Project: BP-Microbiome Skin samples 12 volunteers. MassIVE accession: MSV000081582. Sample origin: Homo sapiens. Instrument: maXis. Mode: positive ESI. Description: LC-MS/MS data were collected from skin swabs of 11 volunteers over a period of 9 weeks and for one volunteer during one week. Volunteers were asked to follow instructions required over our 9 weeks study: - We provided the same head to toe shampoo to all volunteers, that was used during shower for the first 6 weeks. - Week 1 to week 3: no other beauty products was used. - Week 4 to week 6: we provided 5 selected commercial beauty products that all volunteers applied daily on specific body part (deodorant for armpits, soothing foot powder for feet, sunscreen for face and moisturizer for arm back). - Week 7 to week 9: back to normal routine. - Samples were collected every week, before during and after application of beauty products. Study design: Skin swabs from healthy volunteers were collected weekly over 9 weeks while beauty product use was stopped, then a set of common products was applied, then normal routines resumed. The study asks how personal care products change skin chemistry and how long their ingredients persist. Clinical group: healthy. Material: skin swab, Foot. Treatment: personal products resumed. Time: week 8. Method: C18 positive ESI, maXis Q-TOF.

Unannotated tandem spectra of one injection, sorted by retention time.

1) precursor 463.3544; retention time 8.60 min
93.070  43, 107.088  71, 137.131  86, 149.132  55, 153.047  44, 154.084  56, 161.136  60, 163.151  63, 184.887  47, 213.171  59, 217.155  42, 217.196  53, 225.169  61, 226.953  52, 231.205  55, 266.001  46, 271.197  48, 272.249  62, 363.179  46, 427.353  47, 429.149  43, 463.353  100

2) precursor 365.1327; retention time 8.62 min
106.034  19, 123.115  20, 139.112  18, 159.111  25, 166.112  18, 167.942  14, 198.026  14, 219.219  12, 226.950  24, 228.895  21, 241.192  23, 250.864  27, 252.877  18, 276.232  12, 320.858  29, 321.788  18, 321.859  17, 335.300  18, 347.179  20, 347.311  17, 359.382  16, 365.132  100

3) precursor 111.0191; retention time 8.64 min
97.002  31, 100.009  100, 107.045  22, 109.016  99

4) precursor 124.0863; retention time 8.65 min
117.335  4, 124.088  100

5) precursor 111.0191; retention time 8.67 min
99.513  43, 106.593  20, 109.513  100

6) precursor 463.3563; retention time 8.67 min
89.058  28, 99.118  26, 103.034  25, 113.131  32, 150.139  32, 158.966  27, 172.110  25, 180.154  24, 185.124  24, 185.895  24, 187.147  30, 197.102  30, 205.192  30, 210.083  26, 219.104  24, 282.713  28, 310.853  29, 329.688  30, 420.385  30, 425.299  26, 461.353  26, 463.352  100

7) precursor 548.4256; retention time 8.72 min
99.079  50, 115.109  100, 156.134  56, 159.114  49, 163.136  54, 166.128  47, 173.155  77, 175.151  46, 191.155  51, 231.190  54, 267.247  63, 268.269  49, 289.238  54, 307.257  51, 308.272  70, 313.191  46, 397.331  47, 431.781  49, 507.257  58, 536.998  50, 540.419  57, 542.392  46

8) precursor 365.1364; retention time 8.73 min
90.975  54, 101.060  38, 122.054  37, 124.077  43, 159.114  39, 184.883  42, 185.010  53, 210.905  41, 226.944  53, 228.898  37, 231.090  40, 252.886  48, 297.221  34, 303.138  49, 320.150  45, 320.858  37, 325.271  44, 329.829  46, 336.159  54, 347.279  52, 361.348  42, 365.132  100

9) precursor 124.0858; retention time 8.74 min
123.091  26, 123.963  15, 123.988  8, 124.039  11, 124.087  100

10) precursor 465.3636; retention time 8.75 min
99.134  71, 145.122  48, 151.076  57, 162.910  42, 200.859  30, 205.193  48, 227.961  41, 336.196  38, 338.372  50, 360.993  32, 392.826  42, 398.862  34, 413.101  37, 413.335  41, 421.364  38, 429.256  34, 432.359  40, 441.326  47, 449.372  44, 449.806  43, 460.890  66, 463.349  100

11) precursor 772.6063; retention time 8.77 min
94.070  42, 101.095  47, 115.109  73, 125.135  46, 133.083  43, 233.168  46, 249.198  43, 269.718  57, 283.262  43, 284.870  61, 299.198  43, 309.191  43, 453.245  47, 463.254  43, 475.307  52, 515.272  43, 522.385  47, 538.838  46, 768.628  49, 769.604  55, 770.596  74, 772.610  100

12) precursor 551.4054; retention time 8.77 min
81.027  40, 115.072  45, 115.089  43, 115.112  72, 117.090  57, 147.119  41, 173.155  76, 185.135  52, 205.196  43, 214.157  45, 228.237  43, 241.200  49, 296.105  41, 356.779  42, 358.020  41, 387.271  47, 509.997  63, 527.989  49, 528.496  41, 534.523  41, 549.437  68, 549.472  100

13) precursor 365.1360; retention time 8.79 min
80.064  23, 158.965  22, 184.885  22, 185.893  12, 206.911  21, 210.042  3, 230.966  15, 299.170  23, 308.139  24, 319.290  20, 320.876  22, 363.183  18, 365.132  100

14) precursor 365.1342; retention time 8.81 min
80.948  31, 101.056  42, 158.966  35, 184.886  35, 186.891  24, 194.099  12, 197.194  19, 217.073  22, 217.899  28, 223.098  28, 226.951  66, 242.843  26, 253.873  26, 270.880  38, 278.829  30, 297.203  31, 319.279  26, 349.290  27, 365.135  100

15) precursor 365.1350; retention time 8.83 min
90.977  37, 98.102  18, 108.093  35, 116.113  33, 151.093  28, 182.958  19, 185.885  21, 227.046  17, 233.129  29, 241.251  21, 279.155  23, 304.202  32, 308.893  21, 319.289  28, 320.865  25, 324.809  16, 327.023  21, 339.877  20, 340.812  24, 347.313  27, 349.223  19, 365.136  100

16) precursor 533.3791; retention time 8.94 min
89.075  31, 90.977  27, 112.114  28, 151.107  23, 164.112  19, 193.122  26, 233.110  23, 245.191  24, 258.171  23, 264.188  22, 285.806  19, 291.158  27, 296.260  31, 298.274  26, 348.848  19, 406.353  19, 464.356  22, 486.830  21, 498.346  19, 516.461  23, 531.387  35, 533.382  100

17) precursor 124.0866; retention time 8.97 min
123.051  2, 123.104  17, 123.992  20, 124.033  33, 124.086  100

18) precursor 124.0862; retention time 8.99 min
105.951  8, 124.085  100

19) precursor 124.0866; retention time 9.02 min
77.957  5, 105.954  7, 120.945  1, 124.085  100

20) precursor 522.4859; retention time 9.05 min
88.976  40, 102.065  46, 124.081  66, 131.084  49, 161.018  48, 175.133  44, 191.909  50, 202.907  44, 203.105  48, 231.199  45, 239.122  44, 241.164  48, 243.166  43, 248.242  40, 266.179  42, 267.254  44, 277.225  41, 295.086  42, 381.332  71, 490.271  42, 506.464  41, 522.479  100

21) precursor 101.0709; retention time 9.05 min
100.509  38, 101.069  100

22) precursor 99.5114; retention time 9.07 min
97.008  81, 99.510  100

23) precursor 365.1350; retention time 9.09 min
90.988  11, 133.080  15, 151.088  13, 184.885  18, 215.984  9, 226.956  13, 227.952  25, 252.883  31, 254.098  12, 270.886  16, 284.293  61, 285.289  20, 292.792  8, 295.697  10, 297.069  8, 297.131  14, 301.126  7, 320.861  20, 349.267  14, 365.134  100

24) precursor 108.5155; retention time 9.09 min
99.511  100

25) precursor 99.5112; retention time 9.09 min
89.004  22, 97.012  100, 97.954  93

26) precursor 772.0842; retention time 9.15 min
115.110  72, 117.088  66, 124.087  50, 157.119  50, 159.066  49, 173.155  100, 215.106  50, 239.254  50, 241.114  52, 243.173  89, 244.158  61, 269.724  97, 270.229  51, 295.092  54, 298.747  52, 337.750  51, 437.366  50, 482.371  50, 497.853  58, 708.265  53, 769.664  56, 770.577  74

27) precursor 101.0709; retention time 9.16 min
84.948  70, 101.068  100

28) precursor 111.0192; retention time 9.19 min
90.503  42, 98.120  19, 99.511  90, 100.507  46, 101.194  18, 108.515  33, 109.514  100

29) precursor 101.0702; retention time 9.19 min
101.002  43, 101.069  100

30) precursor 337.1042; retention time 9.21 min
89.058  22, 126.974  25, 235.069  16, 267.117  24, 319.286  11, 337.101  100

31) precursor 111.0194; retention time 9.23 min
89.000  67, 97.010  100, 98.960  25, 107.012  80, 109.018  51

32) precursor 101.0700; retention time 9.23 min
87.186  4, 101.067  100

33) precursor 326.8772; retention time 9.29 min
90.977  78, 90.994  23, 158.933  6, 158.963  100, 158.989  11, 162.910  22, 175.939  17, 188.911  17, 208.883  24, 225.181  8, 234.902  26, 252.839  26, 261.893  15, 262.901  29, 268.774  13, 276.901  14, 279.198  16, 279.903  29, 280.915  18, 290.196  17, 291.193  6, 325.257  15

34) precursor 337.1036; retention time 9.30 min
83.082  16, 89.062  89, 167.052  36, 196.862  30, 200.851  18, 214.096  42, 242.070  36, 280.132  43, 299.250  5, 317.014  32, 321.265  17, 337.105  100

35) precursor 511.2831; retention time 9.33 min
142.938  100, 142.963  18, 189.072  16, 203.174  16, 209.150  13, 263.262  22, 264.268  18, 281.208  15, 283.178  16, 297.883  15, 316.189  20, 356.862  15, 357.350  14, 371.168  15, 398.775  17, 487.059  18, 490.461  18, 493.415  14, 498.395  14, 508.359  14, 508.987  16, 511.290  39

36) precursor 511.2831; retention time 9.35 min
126.958  27, 132.987  22, 133.088  24, 140.064  27, 142.938  100, 160.950  27, 173.121  25, 184.897  23, 228.144  25, 288.849  28, 296.895  28, 313.276  24, 321.845  28, 379.912  32, 394.353  24, 422.716  24, 465.372  30, 469.379  35, 476.300  24, 494.378  24, 508.856  25, 511.282  50

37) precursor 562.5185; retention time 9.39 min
109.097  29, 111.117  49, 125.095  28, 133.090  28, 158.966  24, 250.246  28, 262.237  23, 269.253  26, 280.267  48, 281.267  40, 282.279  32, 290.768  24, 298.269  42, 299.274  26, 324.289  34, 386.782  27, 388.849  25, 392.862  25, 434.267  25, 446.368  27, 552.429  31, 562.522  100

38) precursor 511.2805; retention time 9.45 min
133.081  20, 138.097  19, 142.939  100, 144.938  21, 160.947  36, 168.932  19, 169.923  18, 175.951  17, 179.961  24, 184.891  20, 191.034  20, 218.889  17, 305.854  17, 309.861  17, 327.990  23, 345.776  17, 406.841  21, 417.740  16, 466.388  29, 490.790  22, 493.396  16, 511.282  41

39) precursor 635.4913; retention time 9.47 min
99.079  72, 115.108  78, 117.092  71, 158.963  72, 173.155  79, 207.082  73, 214.149  78, 227.199  71, 232.197  67, 243.181  100, 255.272  70, 268.962  74, 269.722  66, 284.920  66, 289.235  66, 301.199  66, 330.244  77, 337.275  84, 356.782  68, 388.355  72, 628.455  70, 633.542  68

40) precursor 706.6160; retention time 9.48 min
87.042  15, 98.901  16, 117.087  13, 139.145  12, 157.101  13, 164.918  17, 226.948  13, 227.203  16, 229.141  13, 255.231  88, 269.245  21, 283.262  100, 283.314  15, 297.193  15, 299.762  15, 300.894  13, 308.253  14, 388.919  13, 414.746  13, 431.173  13, 704.510  17, 706.616  63

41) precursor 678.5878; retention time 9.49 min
102.099  21, 133.087  42, 142.935  29, 215.146  19, 227.201  51, 228.210  32, 255.230  79, 256.231  26, 257.238  25, 269.243  25, 270.255  20, 283.263  76, 284.263  21, 303.224  19, 328.267  20, 339.715  20, 344.871  21, 362.747  19, 607.389  21, 667.763  25, 676.601  44, 678.583  100

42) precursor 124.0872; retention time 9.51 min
123.096  16, 123.970  18, 124.034  18, 124.085  100

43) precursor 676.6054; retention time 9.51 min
227.194  57, 231.211  27, 250.990  24, 255.232  100, 255.266  22, 256.246  41, 269.244  65, 283.263  78, 291.212  24, 332.825  22, 340.232  22, 346.790  22, 374.903  23, 461.962  27, 482.375  23, 497.769  26, 547.720  23, 551.359  23, 607.507  26, 631.709  24, 651.680  24, 676.608  80

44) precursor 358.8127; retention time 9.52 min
105.041  29, 107.966  31, 118.968  27, 122.994  34, 162.907  19, 163.074  100, 184.886  36, 190.902  39, 246.956  38, 252.870  40, 288.829  17, 314.755  8, 318.044  20, 357.183  26

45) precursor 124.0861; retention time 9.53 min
83.060  24, 124.087  100

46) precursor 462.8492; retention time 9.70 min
90.976  19, 99.114  19, 111.112  22, 152.199  26, 158.964  100, 184.213  12, 210.881  17, 226.954  65, 227.208  13, 228.958  15, 265.187  16, 269.860  17, 278.925  21, 296.867  12, 325.665  27, 326.877  26, 418.711  23, 421.355  18, 443.185  17, 444.190  26, 449.394  24, 461.269  24

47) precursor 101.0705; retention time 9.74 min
100.792  41, 101.070  100

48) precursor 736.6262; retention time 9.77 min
133.092  37, 227.196  45, 241.213  41, 269.248  76, 270.241  36, 279.234  37, 283.225  36, 283.260  48, 298.720  37, 310.273  40, 322.234  35, 351.806  39, 409.268  37, 421.315  35, 436.810  35, 467.293  40, 498.910  35, 523.081  34, 524.373  34, 732.048  33, 733.638  43, 736.628  100

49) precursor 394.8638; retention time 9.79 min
90.976  71, 151.096  33, 158.964  76, 167.062  22, 167.855  22, 225.970  27, 226.949  100, 227.964  37, 229.197  24, 244.955  14, 324.927  13, 330.003  14, 334.086  7, 334.217  7, 335.239  30, 342.808  20, 349.250  25, 350.808  21, 358.761  31, 377.333  10, 392.973  19, 393.296  27

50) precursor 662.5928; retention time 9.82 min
114.872  36, 184.886  46, 203.043  29, 220.209  30, 243.135  29, 255.229  100, 269.247  50, 272.204  29, 281.246  80, 283.263  44, 284.146  32, 284.264  49, 285.851  38, 290.843  28, 307.261  98, 326.876  45, 375.740  30, 392.772  30, 400.659  28, 550.782  29, 660.576  43, 662.594  85

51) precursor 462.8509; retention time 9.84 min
90.976  72, 95.899  33, 111.114  28, 113.133  43, 127.150  39, 135.113  33, 158.962  83, 159.975  47, 197.227  38, 200.958  22, 226.950  100, 258.145  25, 265.165  28, 289.157  33, 326.867  26, 343.809  32, 350.119  38, 350.796  22, 388.124  24, 443.227  29, 445.184  31, 461.328  35

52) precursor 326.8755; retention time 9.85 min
90.976  61, 91.003  26, 106.959  12, 108.991  20, 158.961  100, 161.101  19, 189.140  28, 214.945  19, 236.837  19, 247.881  19, 256.968  20, 268.855  21, 279.902  13, 283.191  12, 285.249  21, 299.098  27, 313.089  16, 325.199  22, 325.228  19, 325.317  23, 326.879  19

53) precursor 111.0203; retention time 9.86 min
110.073  88, 110.924  85, 111.064  100, 111.091  44

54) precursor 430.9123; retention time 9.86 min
90.976  12, 158.962  33, 163.029  12, 176.974  14, 184.891  13, 206.888  18, 212.023  11, 216.923  10, 218.916  10, 226.951  100, 227.757  5, 227.958  13, 227.997  9, 262.900  11, 295.110  9, 342.774  9, 347.991  9, 362.929  7, 413.307  11, 428.305  10, 429.235  11, 429.330  11

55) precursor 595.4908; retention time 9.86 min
139.148  20, 200.949  20, 226.953  41, 227.199  21, 231.196  30, 256.235  20, 294.737  20, 320.852  24, 342.222  22, 343.783  26, 344.786  19, 385.352  20, 418.943  21, 430.913  28, 531.351  29, 547.375  20, 576.735  22, 581.456  23, 593.425  20, 593.467  20, 593.505  29, 595.489  100

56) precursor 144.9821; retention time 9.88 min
81.962  16, 103.954  40, 121.927  17, 121.966  90, 122.963  11, 131.958  16, 144.980  100

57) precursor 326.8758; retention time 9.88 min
90.975  54, 99.912  7, 107.967  28, 158.962  100, 200.854  30, 208.909  22, 240.902  22, 244.883  30, 258.938  12, 267.150  27, 268.962  26, 282.857  13, 283.178  22, 293.228  39, 293.285  7, 302.923  29, 303.889  19, 325.199  29, 325.237  32, 325.324  24

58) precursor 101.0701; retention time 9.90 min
91.502  19, 101.070  100

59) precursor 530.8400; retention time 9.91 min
90.978  20, 120.986  21, 158.968  15, 158.998  20, 184.886  40, 200.952  17, 226.952  100, 227.955  16, 228.958  14, 270.981  14, 271.266  15, 283.890  13, 296.861  14, 328.897  15, 346.794  20, 350.815  17, 362.940  23, 414.787  16, 465.879  22, 474.734  22, 486.339  15, 529.332  13

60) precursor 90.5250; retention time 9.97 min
78.901  7, 79.016  48, 87.005  9, 88.001  7, 88.022  100

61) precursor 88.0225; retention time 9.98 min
75.869  2, 88.022  100

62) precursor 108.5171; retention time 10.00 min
74.936  13, 77.996  11, 86.004  29, 87.003  100, 87.940  13, 88.003  26, 88.022  18, 89.951  13, 89.966  14, 90.948  49, 95.011  30, 95.028  14, 96.006  70, 97.010  12, 98.014  31, 98.863  11, 99.014  16, 104.019  23, 105.014  37

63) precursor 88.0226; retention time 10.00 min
77.002  48, 78.006  38, 80.040  14, 86.006  71, 88.023  100

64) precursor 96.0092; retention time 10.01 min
77.950  100, 78.994  99, 87.004  90, 88.004  92, 96.011  97
